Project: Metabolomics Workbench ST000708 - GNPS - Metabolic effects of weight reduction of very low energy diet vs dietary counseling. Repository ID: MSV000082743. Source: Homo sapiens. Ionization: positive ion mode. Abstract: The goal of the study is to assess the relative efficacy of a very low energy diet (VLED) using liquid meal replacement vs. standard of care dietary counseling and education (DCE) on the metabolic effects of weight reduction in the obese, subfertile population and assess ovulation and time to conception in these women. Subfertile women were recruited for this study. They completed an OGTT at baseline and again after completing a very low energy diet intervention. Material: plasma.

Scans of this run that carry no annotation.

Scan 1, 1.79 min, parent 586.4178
MZ: [586.418, 569.472, 568.401, 551.449, 545.327, 528.381, 515.435, 497.429, 362.311, 362.233, 361.217, 317.276, 281.251, 199.141]
height: [100, 3, 14, 3, 3, 24, 9, 9, 5, 19, 4, 5, 4, 16]

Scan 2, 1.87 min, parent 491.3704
MZ: [491.374, 435.167, 431.349, 413.345, 379.110, 319.196, 275.228, 239.164, 229.003, 215.079, 211.131, 183.040, 165.035, 147.019]
height: [100, 50, 5, 1, 1, 2, 5, 5, 19, 2, 14, 5, 3, 2]

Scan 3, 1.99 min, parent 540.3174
MZ: [540.310, 523.442, 507.081, 505.460, 505.432, 505.398, 487.389, 482.363, 480.154, 469.408, 459.436, 203.016, 203.001, 104.109]
height: [40, 100, 8, 8, 91, 9, 22, 33, 22, 25, 11, 12, 7, 9]

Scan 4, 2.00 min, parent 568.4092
MZ: [568.406, 533.448, 510.355, 492.341, 184.073, 104.108]
height: [12, 2, 100, 6, 11, 3]

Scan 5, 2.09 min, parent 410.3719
MZ: [410.376, 393.374, 393.333, 393.280, 393.247, 369.212, 350.344, 350.201, 350.147, 224.138, 173.075, 150.991, 95.088, 59.062]
height: [100, 13, 13, 6, 16, 11, 4, 7, 6, 5, 5, 3, 3, 19]

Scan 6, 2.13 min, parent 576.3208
MZ: [576.320, 559.465, 559.393, 558.455, 541.459, 540.450, 535.305, 516.358, 475.316, 456.166, 455.161, 433.169, 412.181, 88.113]
height: [100, 2, 2, 10, 3, 3, 1, 4, 3, 3, 2, 1, 7, 28]

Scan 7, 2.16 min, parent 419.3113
MZ: [384.300, 378.201, 365.291, 363.175, 361.229, 359.210, 307.099, 299.189, 293.165, 275.164, 149.026, 127.086, 71.087, 57.077]
height: [7, 7, 7, 12, 14, 7, 8, 100, 9, 21, 54, 8, 12, 7]

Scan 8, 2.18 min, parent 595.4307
MZ: [595.436, 578.487, 577.481, 560.475, 559.472, 535.368, 535.304, 535.186, 523.446, 435.348, 405.370, 403.357, 391.356, 279.231]
height: [100, 7, 94, 15, 47, 6, 9, 6, 4, 13, 7, 6, 14, 6]

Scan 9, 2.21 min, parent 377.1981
MZ: [377.199, 359.343, 336.220, 321.024, 317.187, 295.195, 294.256, 256.988, 256.962, 241.054, 214.961, 196.916, 149.023, 98.980]
height: [100, 4, 13, 1, 7, 60, 2, 5, 30, 2, 2, 4, 3, 2]

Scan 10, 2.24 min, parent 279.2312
MZ: [279.230, 219.085, 219.054, 205.086, 201.044, 173.053, 159.032, 158.996, 149.023, 121.028, 98.975, 95.087, 81.072, 67.057]
height: [35, 10, 15, 9, 51, 9, 49, 41, 100, 4, 92, 4, 4, 5]

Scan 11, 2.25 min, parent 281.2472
MZ: [264.226, 263.260, 263.235, 263.161, 239.182, 239.138, 197.158, 197.104, 151.027, 127.085, 93.072, 84.084, 81.068, 69.073]
height: [82, 27, 82, 54, 78, 78, 24, 24, 62, 43, 24, 100, 30, 28]

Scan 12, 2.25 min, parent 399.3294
MZ: [339.273, 339.237, 339.217, 338.965, 310.279, 299.171, 299.156, 297.220, 279.238, 279.218, 279.046, 277.221, 199.071, 173.101]
height: [83, 12, 11, 25, 14, 39, 8, 27, 16, 100, 13, 10, 27, 8]

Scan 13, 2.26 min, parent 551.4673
MZ: [551.475, 533.465, 491.363, 491.134, 313.197, 295.194, 184.076, 59.060]
height: [19, 17, 8, 8, 2, 100, 5, 3]

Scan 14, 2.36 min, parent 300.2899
MZ: [300.287, 283.264, 283.235, 283.169, 283.136, 282.222, 265.178, 244.069, 188.007, 186.997, 181.001, 154.058, 133.082, 130.937]
height: [100, 19, 8, 23, 19, 15, 7, 25, 9, 13, 6, 11, 8, 9]

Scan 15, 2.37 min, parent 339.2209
MZ: [337.173, 322.175, 322.109, 321.211, 307.269, 281.195, 279.233, 256.972, 256.153, 168.072, 159.009, 158.991, 127.088, 114.959]
height: [2, 5, 2, 100, 5, 3, 11, 3, 8, 2, 2, 4, 4, 4]

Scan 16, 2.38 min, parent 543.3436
MZ: [543.344, 541.628, 513.809, 506.363, 506.294, 503.244, 459.217, 447.289, 447.222, 341.304, 316.957, 184.075, 162.948, 104.108]
height: [100, 2, 4, 14, 2, 2, 6, 3, 3, 4, 2, 2, 2, 9]

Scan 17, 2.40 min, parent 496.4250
MZ: [496.418, 479.401, 478.407, 478.334, 461.396, 443.397, 283.171, 184.074, 163.013, 124.995, 104.111, 104.104, 86.099]
height: [14, 29, 23, 46, 24, 12, 18, 100, 5, 5, 18, 24, 12]

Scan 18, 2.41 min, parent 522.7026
MZ: [506.363, 505.449, 505.423, 504.439, 504.417, 504.397, 487.400, 469.418, 460.223, 460.212, 459.227, 459.213, 184.079, 184.067]
height: [59, 59, 47, 35, 75, 24, 12, 34, 45, 60, 34, 23, 100, 14]

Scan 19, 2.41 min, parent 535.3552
MZ: [535.353, 526.364, 506.378, 506.356, 493.230, 490.322, 475.283, 419.254, 363.163, 356.201, 321.218, 307.117, 240.115, 104.107]
height: [100, 13, 10, 25, 4, 13, 9, 11, 4, 5, 5, 6, 5, 11]

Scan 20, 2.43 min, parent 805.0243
MZ: [805.028, 802.442, 686.315, 543.349, 538.388, 524.359, 506.356, 104.106]
height: [100, 1, 1, 10, 1, 2, 3, 4]

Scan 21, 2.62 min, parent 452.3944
MZ: [452.388, 435.368, 417.304, 392.254, 392.240, 392.214, 239.167, 239.146, 177.107, 151.099, 133.094, 89.065]
height: [69, 100, 2, 4, 2, 17, 4, 18, 1, 5, 16, 5]

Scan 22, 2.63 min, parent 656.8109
MZ: [656.813, 654.336, 640.314, 639.312, 638.305, 637.306, 584.254, 583.244, 582.242, 581.241, 527.183, 526.177, 525.181, 393.082]
height: [25, 10, 35, 70, 6, 100, 12, 20, 7, 39, 6, 3, 9, 3]

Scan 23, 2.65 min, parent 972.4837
MZ: [972.482, 655.338, 654.329, 638.309, 637.305, 582.246, 581.243, 525.179]
height: [18, 2, 27, 7, 100, 1, 17, 3]

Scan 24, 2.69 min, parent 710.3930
MZ: [710.396, 659.296, 650.358, 650.322, 638.290, 637.313, 637.281, 637.252, 581.248, 525.206, 525.174, 469.118, 393.087, 74.098]
height: [100, 7, 1, 3, 1, 26, 3, 2, 27, 1, 6, 1, 3, 9]

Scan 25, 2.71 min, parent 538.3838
MZ: [538.384, 521.420, 521.137, 520.364, 503.417, 497.276, 485.411, 467.382, 355.308, 283.045, 281.057, 223.063, 184.072, 104.106]
height: [100, 13, 3, 8, 7, 1, 2, 3, 3, 2, 2, 1, 20, 3]

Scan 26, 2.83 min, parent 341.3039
MZ: [281.246, 280.951, 263.238, 247.053, 229.037, 228.094, 215.029, 165.126, 155.109, 153.069, 152.063, 133.103, 109.103, 91.052]
height: [100, 6, 20, 6, 8, 6, 7, 9, 8, 6, 15, 12, 7, 8]

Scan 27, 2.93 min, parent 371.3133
MZ: [355.065, 353.306, 353.049, 329.189, 310.311, 267.001, 259.192, 250.965, 241.186, 147.064, 129.057, 111.045, 101.057, 73.048]
height: [100, 28, 14, 13, 63, 58, 24, 13, 17, 27, 91, 32, 21, 19]

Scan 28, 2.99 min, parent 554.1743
MZ: [554.169, 537.430, 537.146, 519.446, 519.144, 519.121, 371.103, 355.069, 341.026, 297.079, 281.049, 266.999, 223.063, 207.030]
height: [26, 6, 9, 3, 3, 3, 100, 72, 4, 7, 20, 24, 28, 13]

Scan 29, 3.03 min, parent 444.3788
MZ: [444.378, 427.369, 427.308, 408.392, 384.252, 383.247, 381.365, 324.255, 324.227, 323.226, 310.206, 309.201, 185.115, 59.063]
height: [100, 9, 5, 5, 21, 5, 6, 7, 44, 17, 7, 5, 11, 26]

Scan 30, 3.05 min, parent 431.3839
MZ: [431.386, 413.337, 244.193, 209.174, 173.143, 165.091, 165.081, 105.068]
height: [100, 12, 9, 3, 10, 18, 5, 6]

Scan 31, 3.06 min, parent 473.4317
MZ: [473.434, 437.396, 437.287, 420.395, 413.266, 88.112, 88.083, 88.073]
height: [97, 10, 5, 26, 42, 100, 6, 8]

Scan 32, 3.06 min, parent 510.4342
MZ: [510.436, 493.410, 493.353, 475.379, 450.344, 450.272, 433.332, 390.256, 367.301, 184.074, 177.111, 133.087, 104.109, 89.059]
height: [100, 62, 6, 4, 7, 6, 5, 4, 4, 23, 5, 4, 11, 8]

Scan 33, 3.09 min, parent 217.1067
MZ: [217.103, 157.099, 157.016, 155.068, 111.044, 98.974, 89.059, 69.077, 54.989]
height: [100, 15, 20, 5, 19, 43, 8, 7, 12]

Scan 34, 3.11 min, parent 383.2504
MZ: [383.253, 365.307, 341.235, 324.240, 323.224, 98.979, 81.072]
height: [30, 1, 2, 2, 100, 1, 1]

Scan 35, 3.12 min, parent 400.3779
MZ: [400.373, 383.337, 383.294, 383.272, 365.331, 340.350, 311.296, 97.097, 88.123, 88.110]
height: [100, 3, 4, 4, 3, 3, 87, 3, 2, 5]

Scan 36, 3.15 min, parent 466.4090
MZ: [449.393, 449.368, 449.271, 431.355, 431.267, 431.245, 425.266, 406.240, 406.220, 405.227, 324.230, 323.228, 239.151, 179.014]
height: [40, 19, 42, 10, 19, 31, 14, 29, 100, 13, 42, 9, 13, 11]

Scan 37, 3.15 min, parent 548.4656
MZ: [548.460, 531.443, 531.339, 513.427, 495.397, 428.207, 313.245, 279.272, 279.238, 251.197, 149.129, 145.112, 135.135, 81.071]
height: [70, 100, 11, 21, 8, 7, 8, 6, 33, 49, 9, 13, 6, 5]

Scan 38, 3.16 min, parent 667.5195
MZ: [667.516, 607.497, 415.269, 383.250, 323.226, 309.208]
height: [100, 7, 1, 3, 10, 18]

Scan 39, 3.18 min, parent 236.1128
MZ: [219.079, 159.063, 155.068, 153.075, 152.083, 135.057, 124.056, 113.072, 113.066, 101.058]
height: [20, 100, 4, 6, 6, 3, 5, 4, 1, 2]

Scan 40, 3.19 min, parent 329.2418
MZ: [329.243, 312.155, 270.143, 253.026, 252.997, 250.995, 215.022, 176.991, 174.992, 156.067, 143.083, 98.984, 80.975, 71.086]
height: [100, 4, 1, 1, 22, 16, 2, 13, 29, 1, 2, 56, 5, 1]

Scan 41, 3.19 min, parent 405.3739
MZ: [387.387, 387.367, 345.302, 327.292, 323.225, 307.263, 277.297, 137.130, 129.157, 123.116, 109.098, 95.094, 95.083, 81.078]
height: [5, 15, 29, 50, 100, 5, 9, 6, 12, 15, 8, 10, 15, 7]

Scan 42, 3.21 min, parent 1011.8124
MZ: [1011.808, 951.720, 951.629, 727.536, 667.578, 667.516, 667.419, 653.523, 653.487, 635.500, 401.258, 383.245, 323.219, 309.212]
height: [100, 2, 1, 12, 1, 88, 1, 2, 5, 4, 2, 2, 1, 6]

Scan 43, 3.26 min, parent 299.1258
MZ: [299.124, 281.250, 245.236, 243.067, 238.939, 189.160, 187.023, 187.000, 168.987, 153.015, 130.939, 115.087, 96.953, 57.074]
height: [77, 13, 6, 53, 4, 4, 10, 100, 5, 17, 85, 4, 22, 14]

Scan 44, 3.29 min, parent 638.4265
MZ: [620.417, 582.310, 582.289, 582.266, 582.242, 578.410, 578.187, 575.401, 561.480, 536.390, 526.165, 357.215, 88.113, 59.064]
height: [46, 18, 18, 18, 100, 35, 27, 53, 52, 17, 34, 21, 17, 84]

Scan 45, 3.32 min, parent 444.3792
MZ: [444.377, 427.375, 427.295, 427.254, 409.362, 384.289, 381.372, 324.262, 324.232, 323.212, 315.223, 310.206, 185.116, 59.062]
height: [100, 7, 15, 4, 3, 12, 15, 4, 10, 7, 3, 8, 13, 25]

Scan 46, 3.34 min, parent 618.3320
MZ: [618.328, 583.492, 558.330, 558.228, 496.206, 337.220, 278.136, 177.071]
height: [100, 3, 4, 1, 3, 2, 1, 1]

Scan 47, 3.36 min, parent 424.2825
MZ: [424.282, 407.335, 407.264, 364.220, 323.235, 266.158, 259.985, 257.992, 239.146, 237.177, 237.149, 222.120, 214.994, 133.089]
height: [100, 23, 13, 13, 24, 7, 8, 5, 25, 6, 34, 5, 7, 11]

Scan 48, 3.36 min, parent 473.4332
MZ: [473.438, 455.354, 455.329, 413.268, 353.238, 88.112]
height: [3, 2, 9, 100, 10, 26]

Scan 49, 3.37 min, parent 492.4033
MZ: [492.406, 475.341, 475.302, 475.168, 457.343, 432.265, 432.241, 419.231, 391.277, 363.172, 307.107, 251.047, 149.021, 102.127]
height: [72, 7, 100, 4, 7, 4, 13, 40, 14, 77, 27, 14, 12, 86]

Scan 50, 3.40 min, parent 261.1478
MZ: [244.138, 231.165, 201.094, 180.974, 176.026, 160.033, 159.997, 159.028, 141.042, 141.008, 140.013, 140.001, 99.979, 98.975]
height: [14, 19, 39, 17, 8, 47, 8, 23, 22, 32, 7, 15, 41, 100]

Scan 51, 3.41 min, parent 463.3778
MZ: [463.374, 446.132, 446.110, 445.403, 445.361, 430.098, 430.080, 417.378, 403.360, 342.018, 341.014, 177.083, 149.095, 139.077]
height: [100, 12, 32, 8, 48, 7, 11, 19, 15, 34, 5, 10, 5, 5]

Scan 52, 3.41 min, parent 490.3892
MZ: [490.395, 455.345, 455.328, 313.288, 217.107, 100.112, 83.084]
height: [100, 41, 67, 5, 6, 87, 7]

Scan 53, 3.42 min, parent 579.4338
MZ: [579.439, 561.486, 543.480, 417.374, 300.220, 151.112]
height: [100, 18, 8, 1, 1, 1]

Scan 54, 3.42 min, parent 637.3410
MZ: [637.342, 601.415, 581.329, 581.299, 581.274, 525.220, 353.215, 353.189, 297.135, 241.075, 241.062, 239.082, 229.086, 165.034]
height: [100, 2, 1, 3, 13, 10, 1, 12, 2, 1, 1, 1, 1, 2]

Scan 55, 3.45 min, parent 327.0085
MZ: [327.010, 310.213, 310.165, 251.049, 251.000, 233.040, 229.096, 228.093, 215.025, 174.990, 153.071, 152.059, 98.984, 80.973]
height: [100, 6, 4, 9, 57, 6, 2, 7, 8, 65, 4, 8, 96, 4]

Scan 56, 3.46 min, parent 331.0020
MZ: [331.000, 314.178, 314.147, 254.991, 252.999, 206.082, 176.999, 176.986, 174.991, 150.024, 149.022, 98.984, 92.058, 91.054]
height: [63, 8, 32, 23, 32, 7, 12, 29, 8, 11, 14, 100, 10, 20]

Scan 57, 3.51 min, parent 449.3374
MZ: [449.340, 431.391, 431.364, 431.229, 431.084, 414.324, 413.356, 403.399, 366.220, 366.191, 366.171, 279.230, 153.126, 59.063]
height: [100, 2, 5, 2, 3, 2, 2, 2, 3, 2, 4, 4, 3, 47]

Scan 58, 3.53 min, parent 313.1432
MZ: [313.144, 271.948, 253.018, 205.085, 149.023, 121.029, 98.973, 93.033, 91.055, 65.042]
height: [39, 3, 1, 31, 100, 5, 2, 1, 76, 3]

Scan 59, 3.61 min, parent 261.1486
MZ: [244.083, 244.029, 201.067, 177.066, 160.039, 159.995, 159.039, 159.030, 158.996, 141.005, 140.001, 99.977, 98.984, 98.976]
height: [15, 23, 49, 13, 43, 12, 30, 34, 43, 32, 95, 74, 22, 100]

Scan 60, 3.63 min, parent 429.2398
MZ: [429.239, 412.377, 412.185, 369.011, 341.014, 308.846, 207.024, 165.092, 88.110]
height: [100, 2, 5, 9, 12, 1, 1, 45, 4]

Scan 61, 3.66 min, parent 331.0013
MZ: [331.002, 314.147, 255.009, 254.991, 252.997, 240.073, 205.082, 176.986, 174.993, 150.026, 149.022, 98.985, 92.057, 91.053]
height: [63, 32, 5, 17, 34, 5, 7, 27, 14, 16, 24, 100, 7, 16]

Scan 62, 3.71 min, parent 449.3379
MZ: [449.335, 417.345, 348.196, 59.078, 59.062]
height: [100, 5, 5, 7, 51]

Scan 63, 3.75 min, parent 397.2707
MZ: [337.241, 337.203, 336.975, 336.897, 292.975, 285.171, 276.944, 274.957, 256.961, 232.935, 216.943, 173.043, 155.033, 88.116]
height: [48, 59, 46, 44, 34, 93, 100, 60, 39, 31, 55, 61, 45, 26]

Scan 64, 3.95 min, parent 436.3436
MZ: [436.344, 418.379, 394.254, 391.318, 391.285, 353.198, 293.176, 279.163, 272.005, 271.975, 261.156, 167.033, 149.023, 71.088]
height: [100, 8, 5, 5, 54, 3, 3, 11, 3, 3, 3, 10, 58, 3]

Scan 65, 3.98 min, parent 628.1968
MZ: [628.198, 611.162, 593.156, 445.121, 429.088, 371.102, 355.069, 341.019, 297.088, 281.049, 266.999, 241.075, 223.066, 207.030]
height: [72, 8, 5, 23, 13, 100, 98, 20, 7, 21, 24, 4, 25, 7]

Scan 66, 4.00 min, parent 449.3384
MZ: [449.338, 431.383, 431.370, 403.377, 389.251, 389.065, 329.000, 328.980, 268.933, 264.136, 244.893, 212.143, 59.063]
height: [100, 3, 3, 2, 3, 4, 1, 3, 2, 1, 4, 2, 49]

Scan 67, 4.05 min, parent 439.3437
MZ: [422.335, 403.360, 398.297, 378.979, 361.323, 351.324, 335.040, 333.313, 317.327, 315.296, 214.945, 211.135, 210.189, 175.165]
height: [17, 22, 22, 21, 15, 100, 20, 53, 14, 30, 46, 16, 16, 14]

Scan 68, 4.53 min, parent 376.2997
MZ: [359.336, 341.301, 341.293, 255.961, 240.049, 215.139]
height: [26, 86, 17, 100, 14, 27]

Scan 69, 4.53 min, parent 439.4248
MZ: [439.425, 389.349, 379.280, 376.320, 376.288, 338.340, 321.320, 312.196, 303.311, 239.153, 102.140, 102.131, 102.091, 60.046]
height: [47, 5, 10, 5, 51, 63, 11, 7, 13, 4, 6, 19, 100, 8]

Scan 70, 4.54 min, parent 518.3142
MZ: [518.314, 458.294, 376.291, 360.326, 180.977]
height: [100, 13, 3, 76, 21]

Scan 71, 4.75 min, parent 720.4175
MZ: [720.415, 718.133, 702.565, 621.310, 565.240, 185.078, 184.073, 100.112]
height: [100, 1, 1, 7, 1, 1, 4, 6]

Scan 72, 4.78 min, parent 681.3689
MZ: [681.373, 622.316, 621.311, 565.249, 509.185, 453.125, 335.179, 279.113, 271.205, 223.051]
height: [6, 1, 100, 20, 18, 4, 5, 2, 2, 1]

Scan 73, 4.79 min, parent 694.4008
MZ: [694.403, 621.313, 579.537, 509.211, 509.173, 279.126, 271.220, 184.077, 74.098]
height: [100, 22, 25, 1, 3, 1, 1, 2, 9]

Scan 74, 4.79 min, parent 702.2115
MZ: [702.212, 685.183, 667.175, 644.300, 445.118, 429.090, 371.101, 355.072, 341.022, 297.084, 281.050, 266.999, 223.063, 207.034]
height: [100, 5, 10, 27, 43, 39, 59, 58, 30, 15, 22, 13, 11, 6]

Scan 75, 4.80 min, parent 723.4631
MZ: [664.450, 622.312, 621.305, 566.252, 510.195, 509.186, 454.135, 184.071, 103.131, 103.086, 102.128]
height: [2, 100, 15, 7, 5, 2, 2, 2, 9, 2, 42]

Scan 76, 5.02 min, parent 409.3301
MZ: [409.331, 392.287, 379.257, 358.756, 335.252, 280.164, 265.180, 191.105, 177.091, 167.037, 165.091, 151.075, 150.026, 149.023]
height: [100, 69, 10, 9, 7, 12, 9, 7, 13, 13, 9, 11, 40, 94]

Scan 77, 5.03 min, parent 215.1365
MZ: [215.133, 197.117, 174.004, 173.129, 156.091, 155.009, 154.977, 131.962, 131.082, 113.951, 113.036, 89.034, 71.944, 69.963]
height: [28, 10, 16, 56, 10, 11, 84, 15, 33, 100, 9, 18, 9, 16]

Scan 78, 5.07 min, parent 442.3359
MZ: [442.337, 425.389, 425.352, 425.340, 425.312, 425.296, 424.399, 342.279, 259.982, 117.096, 88.110, 87.046, 59.053]
height: [100, 94, 34, 11, 60, 68, 23, 10, 18, 42, 5, 10, 63]

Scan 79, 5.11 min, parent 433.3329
MZ: [433.338, 307.180, 275.162, 149.021, 141.164, 127.146, 99.117, 85.103, 71.088, 57.074]
height: [100, 17, 72, 83, 3, 8, 10, 29, 37, 31]

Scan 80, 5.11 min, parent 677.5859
MZ: [675.394, 659.535, 186.077, 185.076, 184.073, 124.999]
height: [3, 6, 15, 33, 100, 2]

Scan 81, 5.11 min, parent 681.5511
MZ: [681.552, 639.316, 622.479, 621.331, 583.240, 498.482, 492.477, 474.484, 474.459, 468.469, 264.268]
height: [100, 1, 38, 1, 1, 15, 1, 1, 1, 4, 1]

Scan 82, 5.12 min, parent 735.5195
MZ: [735.519, 705.509, 698.544, 697.523, 677.552, 677.530, 675.967, 654.416, 639.448, 638.445, 552.479, 514.454, 444.221, 184.071]
height: [100, 31, 7, 45, 9, 5, 9, 6, 6, 21, 4, 15, 8, 8]

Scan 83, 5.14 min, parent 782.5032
MZ: [724.539, 723.542, 723.485, 720.522, 698.545, 697.527, 638.452, 564.333, 514.463, 184.074, 146.982]
height: [2, 4, 3, 3, 2, 100, 31, 2, 11, 22, 2]

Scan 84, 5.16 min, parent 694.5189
MZ: [694.518, 664.986, 654.428, 654.411, 633.029, 628.406, 610.383, 579.535, 492.477, 474.471, 448.788, 419.243, 346.015, 280.261]
height: [100, 8, 1, 3, 1, 1, 1, 25, 9, 8, 1, 1, 1, 1]

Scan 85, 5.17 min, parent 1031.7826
MZ: [1031.786, 971.510, 698.542, 698.512, 697.520, 697.490, 694.507, 600.575, 104.105]
height: [100, 3, 8, 2, 6, 8, 7, 2, 2]

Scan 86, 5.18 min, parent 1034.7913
MZ: [1034.777, 1015.052, 914.503, 723.526, 698.518, 697.561, 697.520, 697.484, 643.280, 639.450, 638.468, 638.443, 514.452, 413.262]
height: [76, 7, 14, 20, 21, 26, 100, 9, 20, 20, 3, 20, 23, 9]

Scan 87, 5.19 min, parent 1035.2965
MZ: [1035.306, 975.493, 851.371, 723.557, 699.532, 698.523, 698.484, 697.521, 639.450, 638.455, 514.462]
height: [39, 17, 9, 9, 8, 100, 8, 99, 11, 49, 2]

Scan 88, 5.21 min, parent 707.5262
MZ: [680.452, 677.989, 648.495, 524.500, 518.495, 500.482, 494.494, 492.479, 280.262, 184.073]
height: [3, 7, 100, 56, 10, 9, 12, 6, 4, 7]

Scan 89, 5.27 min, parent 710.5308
MZ: [710.531, 698.538, 697.525, 664.471, 651.522, 651.464, 651.432, 638.455, 569.462, 540.480, 540.460, 527.506, 527.463, 514.462]
height: [100, 2, 69, 16, 2, 12, 1, 20, 3, 8, 3, 2, 5, 13]

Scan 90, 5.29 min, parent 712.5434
MZ: [712.543, 702.553, 701.561, 700.499, 683.029, 665.497, 664.493, 664.464, 653.485, 540.471, 528.471, 518.495, 500.497, 184.071]
height: [100, 3, 19, 2, 2, 5, 2, 8, 5, 8, 2, 8, 9, 10]

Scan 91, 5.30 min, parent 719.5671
MZ: [719.570, 540.498, 283.275, 282.278, 184.072, 166.055]
height: [100, 3, 4, 2, 39, 1]
